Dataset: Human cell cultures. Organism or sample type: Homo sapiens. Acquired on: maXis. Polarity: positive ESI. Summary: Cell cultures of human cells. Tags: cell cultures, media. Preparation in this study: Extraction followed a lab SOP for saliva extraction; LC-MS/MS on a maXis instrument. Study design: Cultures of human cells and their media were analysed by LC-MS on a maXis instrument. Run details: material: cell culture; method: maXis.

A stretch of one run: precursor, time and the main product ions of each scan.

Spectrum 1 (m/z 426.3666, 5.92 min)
315.186 999
327.200 874
402.824 851
164.988 828
311.225 613
373.253 613
416.201 386

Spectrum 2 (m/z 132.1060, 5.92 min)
132.103 999
86.098 358
88.008 239
109.020 177
113.967 114

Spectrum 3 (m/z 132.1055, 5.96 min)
132.102 999
109.517 287
99.517 279
86.098 256

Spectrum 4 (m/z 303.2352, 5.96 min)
303.237 999
267.228 230
220.147 206
175.119 204
91.055 195
155.072 195
207.041 193
109.100 175
217.164 173
287.204 160
81.071 158
215.193 156
191.111 147
197.057 147
82.071 139
259.094 121
173.132 111
285.227 111
176.160 85
242.986 41
280.828 39

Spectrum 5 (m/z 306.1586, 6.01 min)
165.030 999
118.089 891
184.069 882
286.135 873
236.987 765
239.234 765
259.991 747
274.995 747
173.028 738
231.926 738
202.114 720
224.005 684
233.924 639
203.025 630
240.103 603
274.975 594
293.825 594
284.001 567
276.007 558
296.121 540
304.309 522
293.147 486
179.014 468
270.954 333
256.022 324
138.129 306
265.878 297
295.273 279
295.362 270
240.131 261
296.028 252
272.995 198
295.824 189
276.081 153
296.821 135
295.693 99

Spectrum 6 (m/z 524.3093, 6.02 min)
184.075 999
522.358 452
496.341 149
524.310 94
185.073 79
478.327 78
419.251 58
497.247 42
230.947 40
282.043 38
186.076 37
296.020 37
504.349 35
208.031 34
98.985 33
238.939 31
105.111 30
339.284 30
395.876 29
491.197 28
497.347 27
104.111 27
274.039 26
522.805 26
293.182 25
423.059 24
242.006 24
296.059 23
315.025 23
283.998 23
514.240 23
509.206 22
513.254 22
400.805 21
418.184 21
258.029 21

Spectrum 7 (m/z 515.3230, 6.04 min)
459.245 999
104.108 381
460.252 356
421.689 193
146.985 175
301.160 165
313.263 165
379.997 161
382.019 144
176.991 140
316.103 138
415.253 134
125.002 128
266.330 128
253.131 122
478.323 92
508.301 73
162.957 69
419.186 57

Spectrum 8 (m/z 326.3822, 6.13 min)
326.379 999
186.228 177
211.100 115
261.884 99
216.004 87
192.994 75
221.128 75
267.228 75
184.078 66
282.272 66
263.884 60
222.154 59
281.767 56
163.111 51
237.186 49
309.963 49

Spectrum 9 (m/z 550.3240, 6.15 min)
550.321 999
104.110 861
522.353 796
184.076 641
504.342 489
547.373 318
523.360 246
524.359 230
258.002 187
522.252 171
218.946 167
105.108 161
526.492 159
213.033 156
334.172 153
226.088 151
520.235 151
240.082 148
505.349 146
505.249 143
203.022 141
163.014 139
376.010 138
445.248 138
127.002 136
272.952 135
167.008 131
231.048 123
461.181 123
195.058 121
339.282 118
165.025 115
185.077 115
284.995 115
332.017 115
490.188 115

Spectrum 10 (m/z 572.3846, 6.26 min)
184.074 999
104.109 386
529.971 214
425.489 172
264.019 163
390.310 150
540.527 129
569.250 124
370.966 114
387.276 113
504.359 113
521.242 108
569.321 105
437.773 100
146.978 95
358.775 93
396.981 88
289.253 87
322.891 85
527.764 85
124.998 77
570.353 77
285.191 47
553.039 46
487.278 43
556.346 31
502.187 25

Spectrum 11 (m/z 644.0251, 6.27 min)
644.021 999
307.011 186
343.364 163
636.341 124
471.073 113
249.234 107
321.916 107
506.340 107
368.246 90
514.901 88
625.021 88
585.316 61
543.231 57
545.337 48
589.323 44

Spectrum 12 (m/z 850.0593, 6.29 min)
808.000 999
808.995 406
230.077 264
639.357 235
825.955 235
470.233 219
569.878 219
701.314 219
299.924 214
271.882 211
335.950 208
342.201 208
583.994 203
655.947 203
675.976 203
315.039 200
813.124 200
411.946 198
773.428 198
213.048 192
784.455 192
367.073 187
393.174 182
679.936 182
229.917 171
424.225 168
547.733 166
304.928 163
340.926 160
372.152 160
563.971 160
368.976 158
549.236 155
568.974 150
602.293 150
736.217 150

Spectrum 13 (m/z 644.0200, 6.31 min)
177.109 999
226.017 942
390.165 897
211.961 886
142.998 851
543.343 794
259.116 783
514.999 738
357.873 726
482.091 726
346.764 681
605.104 647
320.892 636
641.877 602
493.242 590
175.064 545
540.967 545
584.768 522
641.278 420
383.295 386
141.090 204
480.751 148

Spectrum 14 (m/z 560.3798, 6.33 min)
184.074 999
560.382 672
224.090 328
104.098 288
553.180 275
290.884 238
513.321 232
125.036 225
301.133 218
459.079 202
298.815 199
224.876 195
492.727 192
301.081 162
314.030 155
481.227 109

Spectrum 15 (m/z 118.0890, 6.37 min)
118.090 999
118.125 171
116.971 164
117.956 75

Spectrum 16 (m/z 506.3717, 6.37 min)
184.072 999
181.035 502
504.306 473
104.105 432
240.096 270
166.073 265
164.927 227
503.852 227
390.320 221
492.349 216
385.256 205
447.757 184
381.086 181
395.072 181
437.108 162
203.888 151
491.336 140
405.337 127
407.252 127
339.217 97
504.219 95
342.769 92
215.188 86

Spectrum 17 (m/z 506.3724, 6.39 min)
184.078 999
104.109 547
504.301 349
124.998 206
105.110 176
86.099 164
384.729 133
240.094 129
123.115 124
403.788 124
341.312 121
162.073 112
407.355 107
462.254 106
323.230 97
463.188 96
488.706 86
446.253 79
441.046 76
458.753 37
142.851 30
461.255 30

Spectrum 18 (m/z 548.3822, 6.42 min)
548.379 999
184.073 921
528.013 411
247.930 330
414.265 330
542.931 330
408.248 308
528.135 273
531.348 273
189.012 251
258.117 230
470.010 227
459.755 220
178.920 213
428.711 209
429.838 209
180.991 198
115.960 195
278.875 174
493.986 166
484.654 156
512.154 156
532.309 117
104.103 103

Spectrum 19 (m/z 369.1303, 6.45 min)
369.126 999
165.068 211
251.202 197
286.806 142
327.302 138
169.080 130
285.130 120
367.256 107
261.069 100
367.127 100
160.045 94
364.957 93
304.992 90
272.095 85
314.757 81
353.300 78
307.154 73
354.082 62
256.822 57
250.162 45
197.869 25
248.184 19

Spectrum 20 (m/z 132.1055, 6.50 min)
132.104 999
86.099 442
113.964 152
114.959 111
101.012 108
126.959 73
115.968 46

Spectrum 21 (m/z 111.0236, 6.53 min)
105.016 999
100.014 940
99.008 274
90.002 157

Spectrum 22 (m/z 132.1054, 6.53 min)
132.103 999
86.098 295
126.961 155
110.018 127
118.969 77

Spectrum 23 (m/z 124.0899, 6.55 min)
124.089 999
123.075 229
124.040 217
123.843 49

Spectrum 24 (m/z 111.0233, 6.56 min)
92.006 999
101.013 814
97.010 693

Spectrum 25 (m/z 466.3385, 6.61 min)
451.346 999
259.929 734
294.310 700
89.057 679
267.126 618
353.875 591
173.018 523
246.095 496
312.335 435
394.810 428
259.010 408
427.733 401
225.109 394
327.319 380
425.311 380
419.848 360
441.321 347
444.734 333
442.154 319
408.290 299
357.285 272
448.328 231
431.314 224
403.130 156

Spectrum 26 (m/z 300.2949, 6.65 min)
215.888 999
147.113 977
282.272 966
283.253 659
257.932 648
222.859 582
189.157 560
292.960 527
289.168 187

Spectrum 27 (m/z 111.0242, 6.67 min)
87.006 999
106.019 556
84.947 461
97.032 461
109.016 434
98.961 371
100.020 371
89.004 357

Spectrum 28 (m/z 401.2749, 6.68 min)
399.308 999
368.002 933
200.965 795
387.019 700
258.224 561
125.032 547
292.917 532
367.014 532
211.117 518
169.087 510
327.955 503
115.963 459
230.906 423
243.058 408
352.911 386
398.449 321

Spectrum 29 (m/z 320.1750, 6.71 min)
240.099 999
309.170 441
314.027 395
241.095 357
308.158 328
256.034 325
123.118 302
310.148 299
195.045 290
259.008 290
91.055 282
261.994 279
312.017 279
318.209 279
187.040 264
312.123 261
316.034 259
274.975 253
320.175 253
252.947 244
289.167 235
184.077 229
241.000 215
273.995 215
310.169 215
81.072 206
156.018 206
267.275 203
272.993 197
229.081 195
213.947 174
257.029 174
199.937 171
242.109 168
286.014 168
284.034 160

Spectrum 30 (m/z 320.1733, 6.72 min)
314.026 999
240.105 889
256.021 749
274.988 508
267.265 453
184.076 407
226.000 401
224.000 398
200.917 386
95.090 360
240.987 346
256.954 337
271.008 334
272.987 311
274.031 308
310.157 296
165.029 279
196.964 276
254.963 273
123.116 267
299.034 264
239.992 261
278.011 259
318.150 253
242.787 250
267.157 250
307.165 250
193.086 244
109.105 241
237.930 229
234.152 221
210.923 215
300.158 215
276.010 212
249.278 206
241.998 203

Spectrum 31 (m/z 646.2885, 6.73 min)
506.360 999
109.101 961
305.981 849
581.295 781
262.085 684
510.881 653
104.109 624
628.264 579
485.252 563
307.983 548
531.935 548
292.960 541
461.301 533
458.497 511
579.459 496
345.999 488
244.023 481
320.987 481
644.291 466
268.117 443
316.892 428
644.008 421
636.688 398
227.016 391
288.962 391
483.138 383
644.234 375
319.786 368
447.274 345
471.073 345
602.817 345
158.987 338
643.404 323
615.084 315
309.005 301
467.130 278

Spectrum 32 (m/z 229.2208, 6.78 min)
163.967 999
101.061 685
189.022 660
89.054 640
80.947 557
135.103 500
174.108 390
117.964 307
226.251 70

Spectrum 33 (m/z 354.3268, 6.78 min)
331.308 999
159.110 244
157.017 214
185.005 182
316.870 179
246.952 171
309.131 161
169.058 123
303.185 83

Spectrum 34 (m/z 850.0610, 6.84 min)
808.020 999
850.049 334
246.916 264
257.096 240
318.941 231
258.002 229
675.971 217
471.966 211
519.660 202
267.995 196
654.350 193
837.455 193
396.983 190
808.984 185
454.944 182
807.916 182
431.962 176
438.157 173
353.181 170
656.999 161
676.986 158
125.048 152
465.161 144
781.179 141
225.014 135
401.085 132
810.017 129
420.168 123
644.020 123
452.970 120
822.921 94
515.985 91
501.219 79
693.977 70
277.858 53
795.490 53

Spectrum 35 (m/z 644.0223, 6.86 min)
620.972 999
619.657 988
398.420 840
156.997 829
391.324 727
385.271 693
312.260 681
577.687 613
454.757 556
519.669 556
545.572 556
533.637 545
520.678 431
625.137 431
579.871 375
511.086 318
467.153 272
466.256 261
175.227 204

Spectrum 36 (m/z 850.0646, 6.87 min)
807.984 999
808.986 570
411.944 477
544.000 437
675.989 429
749.582 333
431.957 326
338.097 303
299.922 274
318.220 270
806.999 270
812.640 266
690.207 237
477.295 229
358.180 218
676.973 218
203.902 207
713.739 200
729.320 200
175.986 196
693.688 181
698.278 181
129.032 166
808.081 163
666.347 155
681.844 155
789.726 144
700.516 122
811.168 111
711.628 107
778.521 96
718.665 89
317.938 81
445.112 70
609.117 67
808.519 67

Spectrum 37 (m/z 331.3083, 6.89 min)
331.307 999
253.151 386
289.153 379
125.129 298
131.088 294
291.096 234
201.124 227
313.291 220
284.820 216
280.992 166
200.858 159
282.784 152
262.937 39

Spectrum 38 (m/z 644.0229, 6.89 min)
346.990 999
429.305 696
217.927 655
363.245 639
138.006 631
424.278 622
507.243 590
552.851 590
223.978 565
454.655 549
160.994 377
623.729 328
560.810 303
623.070 238
332.826 221
351.660 221
282.959 156
316.803 156
471.836 147
301.907 123
501.184 123
125.058 106

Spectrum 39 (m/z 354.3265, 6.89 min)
331.307 999
184.075 543
317.023 376
330.834 318
240.094 309
310.121 293
147.081 276
335.294 247
318.814 242
193.165 238
127.094 234
290.967 234
332.301 209
195.108 205
321.284 201
320.958 117
351.838 96
331.915 92

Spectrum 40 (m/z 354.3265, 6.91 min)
331.301 999
95.015 292
206.019 280
323.925 274
332.309 240
181.046 233
313.280 230
294.237 227
180.891 202
223.112 190
330.174 177
330.296 174
348.834 171
329.143 168
351.832 162
259.089 159
199.029 146
314.157 146
310.148 134
331.828 90
